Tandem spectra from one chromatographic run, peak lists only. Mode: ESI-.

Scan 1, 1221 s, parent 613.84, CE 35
598.88,999
591.78,823
586.94,796
539.74,688
568.01,538
592.53,330
570.22,325
567.22,215
325.50,210
551.73,210

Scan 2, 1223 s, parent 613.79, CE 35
590.89,999
613.73,889
605.19,730
546.26,718
541.72,568
321.06,414
577.79,291
604.35,283
582.97,266
567.76,220

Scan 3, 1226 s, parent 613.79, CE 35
568.04,999
604.33,989
606.29,974
591.15,852
596.18,673
467.49,636
563.53,501
552.20,410
549.77,289
498.78,275

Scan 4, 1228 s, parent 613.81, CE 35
595.66,999
513.57,907
613.72,888
585.75,766
551.85,751
526.60,688
590.14,595
604.30,462
460.73,377
567.85,369

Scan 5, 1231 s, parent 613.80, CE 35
590.77,999
595.27,703
605.37,400
595.98,354
567.67,350
540.71,249
539.76,248
556.72,122
596.62,105

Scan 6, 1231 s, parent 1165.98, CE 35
1005.89,999
1006.62,422
906.49,176

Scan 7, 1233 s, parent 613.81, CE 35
605.40,999
595.47,942
568.09,748
567.09,709
582.34,693
590.76,461
613.53,153
604.43,122
570.73,79

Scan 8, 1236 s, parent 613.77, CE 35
590.61,999
568.56,317
540.00,221
567.81,206
595.56,185
603.79,165
588.43,149
569.72,135
571.01,131
523.84,120

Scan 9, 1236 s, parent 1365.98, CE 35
1206.17,999
1334.72,556

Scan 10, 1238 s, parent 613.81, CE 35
573.14,999
567.78,861
604.49,565
498.81,556
590.70,524
552.02,471
595.72,463
466.37,342
606.58,260
550.99,146

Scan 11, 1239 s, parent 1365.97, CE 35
1365.64,999
1110.31,310
809.20,182
1011.46,76

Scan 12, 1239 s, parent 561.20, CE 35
537.74,999
516.12,791
499.50,640
347.04,554
538.49,489
529.37,458
551.53,447
546.81,421
492.92,410
381.06,397

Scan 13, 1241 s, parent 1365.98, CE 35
1006.36,999

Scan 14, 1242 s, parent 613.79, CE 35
567.05,999
604.21,793
596.11,542
591.35,511
567.95,268
521.06,196
569.83,170
523.87,101
526.27,87
543.98,68

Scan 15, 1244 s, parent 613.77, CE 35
567.69,999
592.78,893
581.07,858
605.13,775
595.33,406
613.99,325
596.69,288
585.08,278
530.17,261
595.96,229

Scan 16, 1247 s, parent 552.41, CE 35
505.70,999
534.02,899
542.83,674
534.82,542
507.83,442
520.97,351
528.73,308
152.23,162
508.95,159
531.84,126

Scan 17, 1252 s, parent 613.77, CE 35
569.58,999
425.83,999
559.63,459
574.71,332
527.04,312
597.02,188
567.59,176
566.93,140
528.12,115
553.82,103

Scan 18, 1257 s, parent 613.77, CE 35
596.83,999
581.83,555
511.15,541
594.87,379
541.30,377
604.33,370
539.62,334
595.75,317
492.64,246
567.90,231

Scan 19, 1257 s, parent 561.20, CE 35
543.67,999
514.68,757
537.54,604
475.70,572
517.50,572
424.80,364
538.42,158
504.90,147
406.98,144
476.71,135

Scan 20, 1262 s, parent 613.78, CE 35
595.64,999
591.10,861
567.10,761
568.73,463
570.15,432
549.04,420
520.79,390
604.51,358
577.81,278
613.74,276

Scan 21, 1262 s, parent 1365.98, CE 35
543.49,999

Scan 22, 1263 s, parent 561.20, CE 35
551.70,999
514.76,981
493.34,709
542.69,585
529.91,557
474.00,465
544.26,300
488.16,202
493.94,175
515.73,112

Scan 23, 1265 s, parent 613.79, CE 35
590.15,999
599.81,744
595.18,708
568.00,547
468.13,525
581.25,512
548.90,480
613.73,443
552.39,362
570.05,279

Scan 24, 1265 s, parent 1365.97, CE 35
1319.22,999

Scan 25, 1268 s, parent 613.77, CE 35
604.84,999
569.93,281
596.05,265
567.34,90

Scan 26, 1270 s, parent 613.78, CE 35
589.96,999
593.03,987
441.00,864
581.20,544
493.94,350
517.96,328
569.68,277
595.55,232
571.64,183
552.00,140

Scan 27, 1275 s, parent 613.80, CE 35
604.43,999
567.85,621
590.42,298
523.89,291
595.82,217
605.38,187
582.66,158
409.88,150
567.00,115
558.25,72

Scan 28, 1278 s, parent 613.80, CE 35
590.65,999
595.25,659
584.80,294
519.75,255
550.98,149
490.46,132
217.81,92
596.08,83
587.08,82
567.77,62

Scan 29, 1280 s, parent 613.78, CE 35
604.63,999
597.84,510
596.07,381
566.69,374
475.95,356
570.04,355
599.60,207
559.17,170
583.45,165
567.32,137

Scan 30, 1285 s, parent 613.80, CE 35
596.09,999
522.24,775
567.15,662
552.47,614
577.64,573
605.50,430
592.19,405
567.87,295
591.03,228
520.16,181

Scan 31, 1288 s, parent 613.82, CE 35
570.71,999
591.17,734
542.93,699
528.77,479
471.45,436
581.25,416
539.82,374
523.65,309
595.65,275
569.85,262

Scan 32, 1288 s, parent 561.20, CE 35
516.83,999
515.13,530
525.91,416
552.60,402
414.50,382
532.77,374
544.06,359
538.69,326
533.90,304
497.00,295

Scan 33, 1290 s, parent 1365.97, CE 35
1346.11,999

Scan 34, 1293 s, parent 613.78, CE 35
567.76,999
590.52,492
552.11,402
582.04,381
497.14,365
562.46,260
581.29,228
587.75,212
604.65,142
565.43,92

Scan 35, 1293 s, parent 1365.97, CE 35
1176.89,999
1006.21,931

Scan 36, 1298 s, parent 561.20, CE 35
538.13,999
515.00,693
552.27,646
542.78,561
494.85,446
515.99,439
544.08,243
410.96,221
516.68,203
560.88,179

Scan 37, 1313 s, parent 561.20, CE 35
551.65,999
542.79,506
543.74,420
544.73,367
515.92,343
538.38,337
514.65,332
548.64,302
485.76,255
535.74,122

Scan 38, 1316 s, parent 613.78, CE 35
552.18,999
592.28,977
595.53,419
598.83,337
567.65,314
563.49,285
528.34,225
590.55,171
587.77,152
582.81,149

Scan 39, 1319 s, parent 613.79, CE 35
572.80,999
590.63,808
495.90,784
538.86,668
595.91,514
571.00,423
457.14,408
594.79,329
548.65,127
566.81,104

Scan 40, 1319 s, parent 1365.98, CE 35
1196.46,999

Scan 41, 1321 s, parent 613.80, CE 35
604.93,999
566.90,955
567.79,769
595.99,538
467.79,526
599.05,454
548.21,430
595.04,262
590.67,157
586.85,133

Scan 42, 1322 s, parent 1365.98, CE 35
1206.23,999

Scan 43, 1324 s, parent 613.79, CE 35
581.89,999
567.88,866
567.13,788
583.92,515
572.54,462
595.81,461
569.65,431
570.46,377
547.45,264

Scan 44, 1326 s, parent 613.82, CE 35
583.47,999
595.98,943
590.87,436
581.67,330
467.42,280
568.81,242
521.77,190
597.28,120
542.07,85

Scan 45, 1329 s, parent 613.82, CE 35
596.06,999
568.15,925
569.65,920
580.59,514
590.68,263

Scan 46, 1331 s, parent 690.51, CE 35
644.79,999
666.12,909
666.73,822
656.26,339
672.88,339
681.95,242
645.68,201
598.01,178
622.75,154
653.48,147

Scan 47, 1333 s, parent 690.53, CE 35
681.77,999
661.46,540
671.83,495
690.20,493
659.92,257
672.71,172
643.91,126
553.55,101
667.13,82

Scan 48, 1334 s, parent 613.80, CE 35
571.76,999
577.30,775
559.30,678
569.75,673
524.16,618
468.13,425
552.72,290
466.99,285
613.83,209
595.72,209

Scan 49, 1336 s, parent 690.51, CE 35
671.47,999
644.76,919
680.67,513
672.95,326
622.82,319
667.64,271
628.69,221
643.73,169
647.46,155
605.95,134

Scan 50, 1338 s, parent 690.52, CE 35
645.00,999
626.64,481
658.51,479
597.87,373
607.53,296
672.57,290
671.60,246
648.76,204
645.79,200
633.42,196

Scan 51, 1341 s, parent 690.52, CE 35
643.86,999
681.80,778
690.45,559
573.82,528
618.46,510
635.58,491
682.65,380
634.72,380
665.78,233
557.78,106

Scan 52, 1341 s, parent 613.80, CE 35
522.54,999
568.08,516
599.48,308
595.53,300
484.02,273
470.92,208
590.43,207
568.94,179
604.44,172
523.30,141

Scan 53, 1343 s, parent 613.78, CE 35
567.68,999
595.22,969
588.81,776
260.69,475
604.68,423
593.30,331
595.93,303
578.38,266
568.96,231
566.74,176

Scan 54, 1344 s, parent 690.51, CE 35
672.59,999
644.93,779
643.85,483
600.68,352
682.25,349
605.40,349
319.85,305
671.53,235
675.83,209
635.38,156

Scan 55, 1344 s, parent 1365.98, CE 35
932.81,999

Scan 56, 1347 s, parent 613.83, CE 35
567.78,999
590.86,829
584.68,716
582.73,324
570.12,308
591.85,272
595.76,269
605.02,231
524.46,162
525.08,126

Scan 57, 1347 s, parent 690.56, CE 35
635.93,999
647.52,507
674.28,443
683.74,415
643.97,295
645.21,251
544.76,196
667.86,166
690.30,164
646.92,141

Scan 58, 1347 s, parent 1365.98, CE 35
1206.11,999

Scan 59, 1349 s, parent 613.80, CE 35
582.50,999
581.62,986
595.58,640
604.39,495
570.05,477
590.12,460
586.24,456
445.79,391
568.16,350
539.58,290

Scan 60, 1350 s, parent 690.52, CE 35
672.48,999
666.70,770
681.42,362
661.72,324
622.13,299
644.86,203
628.81,163
659.49,135
616.90,133
528.78,125

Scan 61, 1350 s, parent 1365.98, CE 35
1347.61,999
526.88,509
457.95,483

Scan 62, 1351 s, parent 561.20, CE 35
514.92,999
542.83,963
543.72,814
516.16,354
523.15,325
530.92,225
517.13,217
493.09,153
526.16,126
551.96,86

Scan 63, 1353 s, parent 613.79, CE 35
567.99,999
595.71,831
604.95,631
569.76,559
581.98,372
585.25,322

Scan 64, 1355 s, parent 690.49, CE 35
667.59,999
655.15,802
627.82,633
649.08,589
650.39,409
590.80,370
605.07,336
681.11,290
643.89,267
644.80,253

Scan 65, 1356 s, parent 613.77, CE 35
595.01,999
576.39,724
605.01,611
567.93,336
539.96,293
551.71,212
589.81,184
598.89,97

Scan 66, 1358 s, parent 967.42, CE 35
925.56,999
519.58,480
948.79,430
756.79,264

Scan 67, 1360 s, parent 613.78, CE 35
595.91,999
476.09,842
595.14,821
567.86,690
590.87,674
592.97,639
545.71,520
467.96,465
568.99,361
582.40,222

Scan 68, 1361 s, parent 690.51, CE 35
643.72,999
645.01,928
671.92,398
667.81,385
661.22,376
669.96,325
672.69,313
605.69,196
621.93,123
598.80,99

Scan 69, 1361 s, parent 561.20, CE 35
515.90,999
552.01,478
538.85,270
517.08,263
543.12,234
496.54,207
533.89,163
460.00,159
514.83,156
552.77,152

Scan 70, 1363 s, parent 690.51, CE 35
650.44,999
644.15,832
657.75,790
602.75,496
615.59,472
307.91,338
648.07,209
676.73,193
606.77,170

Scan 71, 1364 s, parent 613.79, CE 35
591.20,999
568.00,693
595.91,361
589.76,351
577.67,246

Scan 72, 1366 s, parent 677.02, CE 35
654.07,999
645.38,358
630.84,191
615.65,171
629.64,157
627.48,122
444.74,97
531.69,93
667.85,87
659.15,74

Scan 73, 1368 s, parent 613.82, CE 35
567.96,999
373.67,709
590.97,343
577.94,315
569.94,284
585.55,227
524.04,217
539.62,196
598.10,189
567.19,189

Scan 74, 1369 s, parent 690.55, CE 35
644.17,999
672.77,798
644.90,658
690.53,452
543.69,437
667.32,384
629.80,370
648.59,192
679.07,162
645.71,139

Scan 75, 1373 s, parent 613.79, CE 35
546.23,999
595.53,953
520.94,447
605.35,381
590.61,344
566.69,303
613.79,303
275.89,169
555.85,161
568.10,150

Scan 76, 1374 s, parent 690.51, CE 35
634.77,999
643.78,764
636.70,335
629.49,329
616.93,244
644.81,219
672.19,172
622.62,156
646.79,98
641.85,93

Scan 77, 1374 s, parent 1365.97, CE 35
1346.12,999

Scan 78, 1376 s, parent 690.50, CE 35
672.75,999
645.18,361
544.87,343
643.88,263
645.95,159
633.92,131
632.91,87
604.88,70
636.92,68
621.75,66

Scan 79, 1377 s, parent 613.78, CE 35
596.79,999
595.88,983
567.67,671
591.05,368
426.90,362
522.67,338
467.70,296
572.85,278
484.45,246
326.89,181

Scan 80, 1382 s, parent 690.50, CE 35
672.53,999
666.85,999
609.61,966
671.80,858
638.95,831
631.64,791
658.38,576
644.52,574
626.52,414
661.83,388

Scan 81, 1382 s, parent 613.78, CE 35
568.28,999
556.80,704
590.47,583
482.30,563
583.17,539
522.04,342
363.00,293
583.80,195
582.03,142

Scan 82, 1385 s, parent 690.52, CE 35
682.74,999
643.63,963
675.87,773
544.44,553
672.71,483
690.75,395
644.82,275
666.68,233

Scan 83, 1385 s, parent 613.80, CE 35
591.84,999
567.80,833
605.24,306
606.20,277
395.55,215
584.37,175
571.86,161
613.58,155
595.81,117
586.70,115

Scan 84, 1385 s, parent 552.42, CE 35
529.21,999
543.25,838
490.45,556
534.93,512
478.99,441
533.68,397
520.01,212
505.55,205
521.86,158
523.55,155

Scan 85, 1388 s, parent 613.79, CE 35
523.82,999
567.44,565
604.16,455
540.61,350
586.39,346
549.99,305
590.60,262
592.22,251
510.67,235
521.97,199

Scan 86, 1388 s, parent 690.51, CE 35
644.62,999
671.47,172
652.23,162
602.96,112
600.78,61
662.66,59
615.95,51

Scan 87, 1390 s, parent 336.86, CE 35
292.95,999
190.89,768
290.82,117
322.10,69
263.18,55
146.87,44

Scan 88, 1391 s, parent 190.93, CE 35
146.81,999

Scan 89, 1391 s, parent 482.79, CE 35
336.88,999
454.87,911
465.34,840
464.71,715
427.10,545
363.02,426
420.87,307
437.29,296
146.94,242
394.77,227

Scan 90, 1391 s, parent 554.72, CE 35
536.92,999
508.92,967
298.99,919
510.11,788
508.08,508
479.91,505
545.50,491
480.95,480
408.87,366
521.20,365

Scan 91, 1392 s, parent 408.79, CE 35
364.89,999
386.84,373
363.17,284
340.86,152
334.76,152
312.99,146
391.32,139
352.79,93
399.94,78
311.06,71

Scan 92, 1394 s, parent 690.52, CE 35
672.14,999
681.38,770
644.76,721
637.54,605
672.93,468
646.56,321
566.16,300
538.37,254
661.05,254
559.64,232

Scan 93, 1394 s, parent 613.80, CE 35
603.53,999
604.52,376
596.18,308
544.78,307
567.68,307
613.69,111
523.64,105
473.98,104
600.50,79

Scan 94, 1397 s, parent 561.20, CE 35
542.81,999
552.28,653
543.44,387
544.93,353
359.30,259
515.59,178
537.86,160
521.03,132
487.97,132
517.66,111

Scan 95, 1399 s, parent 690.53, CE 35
681.79,999
669.65,634
628.78,484
672.89,473
677.60,322
671.96,251
645.95,231
680.97,178
598.86,140
632.86,120

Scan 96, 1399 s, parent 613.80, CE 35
584.42,999
591.03,820
497.95,636
305.30,582
595.70,514
569.50,491
572.73,383
614.04,320
540.21,296
604.26,296

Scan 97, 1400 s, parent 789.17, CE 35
780.70,999
770.55,668
780.05,402
789.14,390
741.84,349
737.21,221
547.15,183
692.93,174

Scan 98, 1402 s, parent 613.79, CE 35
583.15,999
596.15,792
595.25,709
567.69,366
605.37,320
591.80,203
613.73,153
498.66,143
545.82,139
573.05,116

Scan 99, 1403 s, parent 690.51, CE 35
643.95,999
602.52,893
657.99,739
645.27,582
671.90,329
668.05,240
622.62,205
589.93,191
574.68,191
675.83,140

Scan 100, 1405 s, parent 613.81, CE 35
604.84,999
595.86,687
567.81,498
567.01,400
585.82,204
581.86,160
510.12,100

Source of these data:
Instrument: LTQ-FT (Thermo Fisher Scientific)
This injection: blank injection
Study: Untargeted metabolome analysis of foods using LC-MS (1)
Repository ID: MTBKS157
